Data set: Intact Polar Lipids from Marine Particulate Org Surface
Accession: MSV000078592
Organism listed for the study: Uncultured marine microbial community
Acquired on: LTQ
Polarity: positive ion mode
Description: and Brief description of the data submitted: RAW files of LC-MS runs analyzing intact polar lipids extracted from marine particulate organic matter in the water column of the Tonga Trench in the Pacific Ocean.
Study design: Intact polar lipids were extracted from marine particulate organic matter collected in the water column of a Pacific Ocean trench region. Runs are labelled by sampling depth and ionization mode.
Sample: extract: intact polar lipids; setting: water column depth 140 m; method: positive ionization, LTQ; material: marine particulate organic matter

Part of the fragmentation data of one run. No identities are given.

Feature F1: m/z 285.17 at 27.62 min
       MZ INTENSITY
-------------------
 230.1387       101
 229.1865       999
 212.0644        51
 211.1579       393
 193.1559        97
 137.0971       220
 123.0101       376
 117.0230        71
 111.0346       158
 109.0713       561
 103.0772        85
  97.0324       265
  95.0008       640
  88.9962        66
  85.0493        75
  82.9439        79
  81.0043       361
  78.9634        51

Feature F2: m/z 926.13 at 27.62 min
       MZ INTENSITY
-------------------
 747.2633        45
 732.2809       162
 729.3409       146
 728.3056        50
 727.3102        88
 585.4373       999
 584.5163       193
 583.3723       398
 567.4942       227
 566.5672        53
 565.4244       104
 493.3610        45
 337.3163        64
 335.2424        77
 331.1840        48
 311.2254       406
 310.3228        68
 309.1815       339

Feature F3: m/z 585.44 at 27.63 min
       MZ INTENSITY
-------------------
 567.4742       999
 566.5988       168
 549.4930        65
 511.3867       138
 493.5086       527
 475.4645       123
 463.2419        52
 461.2776        68
 433.2114        54
 419.3693        52
 337.3388        72
 331.2767       113
 311.1906       450
 309.2527       131
 257.1696       139
 241.2262        99
 229.1394        62
 199.1040        54

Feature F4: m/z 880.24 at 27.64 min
       MZ INTENSITY
-------------------
 698.9406       200
 682.4110        63
 681.4070       125
 538.3312       181
 537.2390       707
 536.3361        74
 521.4980        40
 520.3682       192
 519.3892       354
 311.2621       134
 310.2205        79
 309.1999       360
 286.2831       182
 285.2076       999
 283.1876       109

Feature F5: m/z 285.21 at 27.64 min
       MZ INTENSITY
-------------------
 230.2189       148
 229.1181       999
 212.1766        60
 211.0657       573
 193.2328        75
 137.0134       277
 123.0582       394
 110.9229       165
 108.9815       611
 103.0850       113
  97.0239       168
  95.9787        62
  94.9788       776
  89.0428        97
  84.9591        98
  83.0089       113
  81.0249       329
  78.9697        57

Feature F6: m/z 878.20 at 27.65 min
       MZ INTENSITY
-------------------
 699.0357        70
 698.3464        46
 681.3509       171
 537.1340       720
 536.3065        42
 519.3705       611
 311.3411       109
 309.2553       450
 285.2224       999
 283.2726       116

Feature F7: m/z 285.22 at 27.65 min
       MZ INTENSITY
-------------------
 229.2632       999
 211.1504       570
 193.2473        51
 137.0734       195
 123.0389       387
 117.0079        48
 111.1068       213
 108.9770       370
 103.0127        73
  99.0546        48
  97.0635       272
  95.0587       608
  85.0676        65
  83.0300        57
  80.9541       255

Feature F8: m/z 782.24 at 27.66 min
       MZ INTENSITY
-------------------
 763.2625        47
 746.4012        50
 745.3926        83
 537.2363       130
 536.1895        79
 535.1392       189
 521.4047       164
 520.3710       151
 519.4041       319
 513.3157        61
 512.2186       237
 511.2152       999
 437.1746        59
 311.2442       122
 310.2494        58
 309.2094       219
 286.2803       136
 285.2059       830

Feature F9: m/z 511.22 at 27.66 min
       MZ INTENSITY
-------------------
 493.2673        50
 327.1826       102
 286.3145       119
 285.1930       999
 264.9952       129
 230.1526        55
 229.1116       417
 212.1732        51
 211.1266       393
 190.9246       115

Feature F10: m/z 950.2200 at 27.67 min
       MZ INTENSITY
-------------------
 770.2469        64
 769.3193       100
 768.6826       122
 752.3611       198
 751.3140       307
 608.3731       565
 607.3790       999
 590.5471        84
 589.4242       198
 515.3375       109
 467.1394        72
 360.1794       107
 359.2123       307
 334.2497        60
 333.2260       242
 331.2502        65
 306.2426        84
 305.1812       415

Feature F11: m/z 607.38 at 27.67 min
       MZ INTENSITY
-------------------
 590.5056       308
 589.4787       999
 533.3790       389
 516.6098       160
 515.4396       982
 497.3988       459
 473.4356       163
 427.3265       253
 361.2592       175
 359.3320       316
 333.3137       311
 331.2500       292
 305.2062       187
 285.2908       174
 279.2097       175
 267.2591       193
 241.0590       172
 239.1973       162

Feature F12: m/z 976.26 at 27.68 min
       MZ INTENSITY
-------------------
 796.2764        51
 795.2407       143
 794.2126        65
 778.3747       140
 777.3926       345
 634.4263       435
 633.3818       999
 616.4556        59
 615.3652       158
 541.3560        71
 523.4380        50
 493.2890        81
 361.3178        58
 360.2599        73
 359.2158       351
 332.2730        70
 331.2404       368
 285.2180        43

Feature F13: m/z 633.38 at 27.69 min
       MZ INTENSITY
-------------------
 616.5392       322
 615.5225       999
 559.4909       273
 542.4547       436
 541.4101       921
 524.4193       246
 523.3705       464
 363.4283       253
 361.2741       282
 359.3689       436
 357.3121       301
 331.1496       411
 285.2570       508
 283.2046       250
 281.2048       299
 267.0662       739
 265.1548       335
 255.2562       300

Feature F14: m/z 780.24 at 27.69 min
       MZ INTENSITY
-------------------
 763.3109        50
 745.5601       103
 535.2197       302
 519.3814       594
 511.2233       999
 437.2321        53
 309.2587       262
 285.2653       855

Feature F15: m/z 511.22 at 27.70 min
       MZ INTENSITY
-------------------
 327.2817       115
 285.1362       999
 264.9642       135
 229.2272       447
 211.1332       479
 190.9414       122

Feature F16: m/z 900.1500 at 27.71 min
       MZ INTENSITY
-------------------
 721.3452        42
 720.4831        49
 703.3613       108
 559.3361       425
 541.3265       146
 331.1298        78
 285.1656       999

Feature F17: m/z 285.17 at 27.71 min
       MZ INTENSITY
-------------------
 229.2380       999
 211.0929       496
 193.1524        84
 151.1535        86
 137.0242       251
 125.1196        44
 123.0173       407
 117.0268        53
 111.0759       165
 108.9830       534
 102.9970       145
  99.0531        50
  97.0052       232
  95.0343       673
  88.9434       117
  85.0702        85
  82.9910        86
  81.0463       260

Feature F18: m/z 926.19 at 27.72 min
       MZ INTENSITY
-------------------
 744.9991       125
 732.3960       105
 729.3990        82
 728.3855       100
 727.3611       193
 585.3970       699
 584.4733       409
 583.3907       999
 567.3897       142
 566.3917        87
 565.4084       236
 491.3911        98
 337.3247        62
 335.4093       113
 331.2585        56
 311.2267       227
 310.2705       136
 309.2143       715

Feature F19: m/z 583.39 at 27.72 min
       MZ INTENSITY
-------------------
 566.4193       312
 565.3851       999
 527.0959        63
 509.3720       223
 499.3832        71
 492.4758       214
 491.4637       739
 474.4451        97
 473.5046       117
 403.8245        61
 335.2314        58
 331.0959        99
 311.2949       117
 310.2526        59
 309.2677       425
 257.1972       124
 239.1260        63
 227.1567        57

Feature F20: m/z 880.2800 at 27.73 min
       MZ INTENSITY
-------------------
 698.9255       213
 682.3007        77
 681.3969       130
 538.3020       250
 537.2236       685
 536.3092        92
 520.4323       166
 519.4095       409
 311.2522       142
 310.2410       102
 309.2035       408
 286.2856       185
 285.1849       999
 283.2486        95

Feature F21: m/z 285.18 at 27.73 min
       MZ INTENSITY
-------------------
 230.1904       145
 229.2294       999
 212.0845        44
 211.1519       387
 151.0182        40
 137.0387       224
 124.0637        73
 123.0569       525
 116.9477        45
 111.1441       200
 109.0600       468
 103.0443       137
  97.0686       226
  95.0405       691
  88.9831        84
  85.0865        97
  83.0712        97
  80.9150       350

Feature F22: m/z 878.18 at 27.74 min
       MZ INTENSITY
-------------------
 698.8892        76
 681.3913       163
 537.2829       616
 536.3527       122
 535.2623       154
 519.4237       564
 518.4070        53
 517.3887       105
 311.2469       113
 309.2004       453
 285.2594       999
 283.2637       112

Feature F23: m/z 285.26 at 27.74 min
       MZ INTENSITY
-------------------
 229.2500       999
 211.0867       428
 193.1737        83
 151.1728        43
 137.1124       197
 123.0426       559
 117.1350        64
 111.0723       126
 108.9952       636
 103.0506       126
  97.0630       256
  94.9955       659
  84.9991       115
  83.0025        66
  81.0119       383

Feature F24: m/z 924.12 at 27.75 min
       MZ INTENSITY
-------------------
 745.1672        59
 727.4650       192
 583.3785       999
 565.3816       253
 491.3711       119
 335.2798       105
 309.2191       600

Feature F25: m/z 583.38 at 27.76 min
       MZ INTENSITY
-------------------
 565.4637       999
 547.3842        89
 527.4796        79
 509.4106       222
 491.4374       666
 473.3058       176
 445.3840        59
 409.4307        53
 407.3150        85
 351.3586        51
 337.3354        61
 311.2140        79
 309.2985       528
 307.2592        61
 279.3484        51
 257.1671        94
 255.2338        59
 239.1287        72

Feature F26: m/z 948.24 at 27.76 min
       MZ INTENSITY
-------------------
 819.1466        42
 769.3941        84
 751.4053       227
 750.4844        51
 749.3120        49
 737.3947       116
 733.4174        46
 615.2894        55
 607.4005       999
 606.4808        67
 605.3926       104
 589.4346       155
 515.5424        84
 497.4618        57
 359.2818       243
 333.1762       304
 331.1753       174
 305.2678       292

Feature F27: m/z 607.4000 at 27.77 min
       MZ INTENSITY
-------------------
 589.4269       999
 579.2036       191
 533.3740       292
 515.2867       548
 391.2095       135
 359.2873       230
 335.1646       148
 333.3235       251
 331.2254       170
 307.3253       158
 305.0988       165
 283.2042       170
 267.3173       155
 257.1462       222
 253.0671       133
 241.2544       261
 213.1732       186
 173.1523       186

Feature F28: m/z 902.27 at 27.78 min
       MZ INTENSITY
-------------------
 720.9490       147
 704.3991        48
 703.3931        93
 561.3952       125
 560.3817       151
 559.3391       377
 543.4692        42
 541.3640       111
 331.1939        58
 286.2201       166
 285.1747       999

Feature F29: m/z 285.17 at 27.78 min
       MZ INTENSITY
-------------------
 230.1472       109
 229.1346       999
 212.0535        51
 211.1686       447
 193.1466        87
 137.0070       260
 123.0260       392
 117.0847        56
 111.0298       164
 109.0334       506
 103.0675        99
  96.9453       245
  94.9829       563
  88.8682        46
  84.9563        48
  82.9878        67
  80.9583       256

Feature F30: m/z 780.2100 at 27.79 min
       MZ INTENSITY
-------------------
 763.3328        63
 745.2777       149
 535.2366       298
 519.3662       571
 511.1796       999
 437.2264        59
 309.2070       268
 285.2033       839

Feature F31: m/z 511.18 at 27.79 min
       MZ INTENSITY
-------------------
 475.2827        47
 327.1642       149
 285.1786       999
 265.0038       143
 229.1982       388
 211.1559       476
 191.0448       115

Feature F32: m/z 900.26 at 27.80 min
       MZ INTENSITY
-------------------
 720.8663        92
 703.5131       121
 559.3701       458
 541.3382       141
 331.2289        67
 285.2227       999

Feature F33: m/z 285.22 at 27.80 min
       MZ INTENSITY
-------------------
 229.1397       999
 211.1119       346
 193.1214        90
 159.1222        46
 137.1215       209
 123.0638       333
 111.0388       175
 108.9604       451
 102.9880        74
  97.0419       230
  95.0497       566
  89.0231        64
  84.9574        73
  82.9823        57
  81.0247       282

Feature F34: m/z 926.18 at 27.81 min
       MZ INTENSITY
-------------------
 745.3856        51
 744.6801        89
 728.3601        90
 727.3762       203
 585.4971       152
 584.3876       374
 583.3654       999
 566.4473        83
 565.4051       232
 491.3968        96
 335.2571        98
 331.2971        47
 311.3002        64
 310.2555       136
 309.2303       739

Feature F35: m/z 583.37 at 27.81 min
       MZ INTENSITY
-------------------
 566.4547       373
 565.4088       999
 555.5627        59
 547.5233        60
 510.3743        72
 509.4039       168
 492.4991       218
 491.3895       619
 474.4346        60
 473.4160       136
 407.2376        76
 403.4271        58
 379.2764        83
 331.1550       101
 311.2817        92
 309.2180       559
 257.1969       166
 255.1572        62

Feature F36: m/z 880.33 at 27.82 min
       MZ INTENSITY
-------------------
 699.9584        52
 698.8420       178
 697.8521        45
 682.4699        77
 681.3837       144
 539.2875        60
 538.2679       262
 537.1819       790
 536.2269        56
 521.5552        47
 520.4214       223
 519.4291       375
 311.2065       134
 310.2505       103
 309.2238       397
 286.2344       205
 285.1368       999
 283.2710       105

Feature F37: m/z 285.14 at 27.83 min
       MZ INTENSITY
-------------------
 230.2631       107
 229.1268       999
 212.1010        69
 211.1223       421
 151.0649        51
 145.0740        49
 137.0665       213
 123.0606       278
 117.0245        78
 111.0759       182
 109.0755       520
 102.9883       118
  96.9771       185
  96.0576        56
  94.9164       526
  89.0804        60
  81.0105       234
  78.9245        50

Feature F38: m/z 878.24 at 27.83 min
       MZ INTENSITY
-------------------
 698.9512        90
 698.0360        44
 696.7827        44
 681.5203       130
 680.5474        47
 679.2897        40
 537.2399       581
 536.4003       229
 535.3495       358
 519.4269       509
 518.4507       160
 517.4063       282
 311.2210        92
 309.2363       521
 285.1772       999
 283.2992       161

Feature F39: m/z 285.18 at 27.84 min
       MZ INTENSITY
-------------------
 229.2139       999
 211.0921       545
 151.0689        74
 137.0972       246
 123.0624       323
 111.0566       257
 109.0284       427
 103.0707        89
  96.9924       132
  95.0009       512
  89.0118        57
  84.9673        47
  80.9751       284

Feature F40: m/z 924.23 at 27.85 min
       MZ INTENSITY
-------------------
 745.1245        58
 727.4947       189
 583.3952       999
 565.3993       246
 491.3575        96
 473.3994        42
 335.3248        75
 331.2655        47
 309.2264       631

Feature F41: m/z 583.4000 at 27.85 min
       MZ INTENSITY
-------------------
 565.4073       999
 529.3610        59
 527.3678        69
 509.3863       307
 491.3401       750
 473.3120       336
 449.3004        58
 407.3981        60
 403.2045        60
 389.2588        57
 335.2694        62
 331.1899        67
 311.3040       118
 309.1688       569
 257.1618       146
 255.2691        66
 239.1930        74
 199.2004        57

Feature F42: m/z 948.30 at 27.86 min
       MZ INTENSITY
-------------------
 769.0653        82
 751.4372       186
 750.6368        82
 749.3635        49
 607.2950       999
 605.3441       133
 589.5320       132
 515.5063        84
 497.4371        40
 359.3093       116
 335.2530        50
 333.2841       323
 331.2296       177
 305.2081       156

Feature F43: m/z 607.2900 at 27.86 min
       MZ INTENSITY
-------------------
 589.4665       999
 533.4327       236
 515.4151       663
 514.5583       150
 497.4321       285
 471.3764       145
 413.3817       158
 372.9255       145
 361.2372       159
 359.2369       217
 335.2201       140
 333.2214       377
 331.1964       222
 319.3167       188
 305.2062       239
 257.0382       144
 241.2505       141
 239.1683       145

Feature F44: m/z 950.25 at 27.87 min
       MZ INTENSITY
-------------------
 769.5379        85
 768.8899        95
 768.2087        56
 752.3672       162
 751.3101       239
 608.3859       530
 607.3799       999
 590.5748        59
 589.4900       122
 515.3582        92
 360.2558        42
 359.1724       175
 335.3231        59
 334.3479       109
 333.2017       387
 331.2414        92
 305.2068       199

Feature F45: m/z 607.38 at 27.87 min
       MZ INTENSITY
-------------------
 590.4942       546
 589.3539       999
 534.4774       172
 516.3386       316
 515.4185       740
 497.3434       506
 433.3749       237
 431.5139       195
 405.3548       208
 359.2530       204
 333.2759       284
 331.2027       199
 305.2321       160
 243.2254       218
 241.1628       338
 227.1502       174
 211.2416       190
 199.1653       215

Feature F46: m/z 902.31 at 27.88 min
       MZ INTENSITY
-------------------
 720.9926       155
 704.4046        50
 703.4061       105
 561.3917        68
 560.3541       138
 559.3258       365
 542.3999        42
 541.3799       106
 331.1911        65
 286.2625       147
 285.2144       999

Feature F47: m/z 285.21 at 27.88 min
       MZ INTENSITY
-------------------
 230.1942       123
 229.1788       999
 211.1479       440
 193.1774        42
 151.1906        44
 137.1275       205
 130.8301        42
 123.0905       312
 117.0873        49
 111.0270       195
 109.8892        41
 109.0926       499
 102.9077       123
  96.8572       270
  95.0675       637
  88.9633        72
  85.0828        88
  80.9747       372

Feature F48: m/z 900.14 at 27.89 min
       MZ INTENSITY
-------------------
 721.0552        81
 703.4047       132
 559.3666       427
 541.4458       148
 331.2000        72
 285.1823       999

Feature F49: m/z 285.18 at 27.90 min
       MZ INTENSITY
-------------------
 229.1886       999
 211.0844       377
 193.1574        81
 151.1425        59
 137.0984       249
 122.9946       484
 116.9220        69
 111.0390       170
 109.0153       447
 102.9332        76
  97.0261       197
  95.0622       691
  89.0354        51
  84.9987        80
  83.0098        94
  80.9655       251

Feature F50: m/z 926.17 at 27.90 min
       MZ INTENSITY
-------------------
 745.1716       113
 744.2498        45
 728.3976        83
 727.3798       189
 585.3786        68
 584.3799       346
 583.4045       999
 566.4179        88
 565.3583       239
 491.3936       103
 335.2389        93
 331.2733        43
 310.2422       121
 309.2320       776

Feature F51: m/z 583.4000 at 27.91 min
       MZ INTENSITY
-------------------
 566.5454       324
 565.3917       999
 555.4297        60
 547.4371        56
 509.3885       233
 499.3289        61
 492.3710       203
 491.4565       782
 474.3926        65
 473.3836       196
 355.1921        61
 331.2188        79
 311.2430        77
 309.2211       498
 257.0942       134
 255.2603        57
 239.1633        83
 215.1191        55

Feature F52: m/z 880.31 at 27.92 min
       MZ INTENSITY
-------------------
 699.7825        53
 698.8551       177
 682.4345        85
 681.4294       141
 539.5032        48
 538.3492       306
 537.2450       693
 536.3569        84
 521.4258        94
 520.4479       185
 519.3770       396
 311.2548       210
 310.2429        98
 309.2065       428
 286.2828       189
 285.2295       999
 283.2634        84

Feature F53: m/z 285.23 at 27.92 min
       MZ INTENSITY
-------------------
 230.2317       226
 229.1758       999
 212.1466        80
 211.1127       633
 193.0848        82
 173.0902       103
 151.1775        70
 137.0973       385
 123.0635       397
 117.0271        80
 111.0980       306
 109.0518       588
 103.0411        96
  96.9976       257
  95.0336       901
  88.9889        65
  81.0277       338
  79.0903        53

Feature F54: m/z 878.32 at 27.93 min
       MZ INTENSITY
-------------------
 698.7270        59
 697.5854        59
 696.6852       115
 681.4964        96
 680.3882        75
 679.3596       102
 537.3352       323
 536.4485       513
 535.3391       999
 519.4184       405
 518.4332       358
 517.4719       749
 311.2881        74
 310.2625        42
 309.2188       513
 285.3120       658
 284.3506        51
 283.1798       209

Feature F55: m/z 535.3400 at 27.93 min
       MZ INTENSITY
-------------------
 518.3944       250
 517.3874       999
 499.4042        40
 462.4389        61
 461.3820       156
 444.4010       134
 443.3818       363
 425.3629        49
 309.2605        45
 283.2126        49

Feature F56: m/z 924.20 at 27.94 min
       MZ INTENSITY
-------------------
 745.3198        41
 744.5017        40
 727.3564       198
 583.4727       999
 565.4816       254
 491.3465       106
 335.2400        83
 309.3180       684

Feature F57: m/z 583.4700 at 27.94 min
       MZ INTENSITY
-------------------
 565.3643       999
 547.4026        52
 541.4600        70
 509.3086       288
 491.4474       666
 473.3750       205
 449.4304        89
 403.3470        48
 393.3898        54
 379.4255        49
 335.3492        44
 331.2725        55
 311.2114       112
 309.2757       517
 257.1729       140
 255.2174        49
 239.0117        58
 237.2187        44

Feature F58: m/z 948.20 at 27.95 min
       MZ INTENSITY
-------------------
 769.1410       126
 767.2098       105
 766.2773        95
 751.5518       276
 750.5438       175
 749.3630       263
 607.4509       999
 606.3976       375
 605.3878       619
 589.4910       180
 587.4423       104
 515.4043        89
 513.4287        83
 359.2372       116
 333.2585       431
 332.2117       102
 331.2140       536
 305.2701       192

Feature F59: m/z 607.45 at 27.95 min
       MZ INTENSITY
-------------------
 589.4215       655
 588.4344       427
 533.4005       151
 515.3705       999
 514.4421       156
 497.4968       224
 472.3640       203
 359.3260       218
 349.3542       220
 335.1808       223
 333.2192       246
 332.4142       140
 331.2239       410
 285.2764       232
 257.1793       133
 241.2777       263
 225.2346       263
 213.1687       225

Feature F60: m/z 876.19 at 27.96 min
       MZ INTENSITY
-------------------
 679.3913       112
 535.3156       999
 517.3997       888
 309.2874       220
 283.2702       151
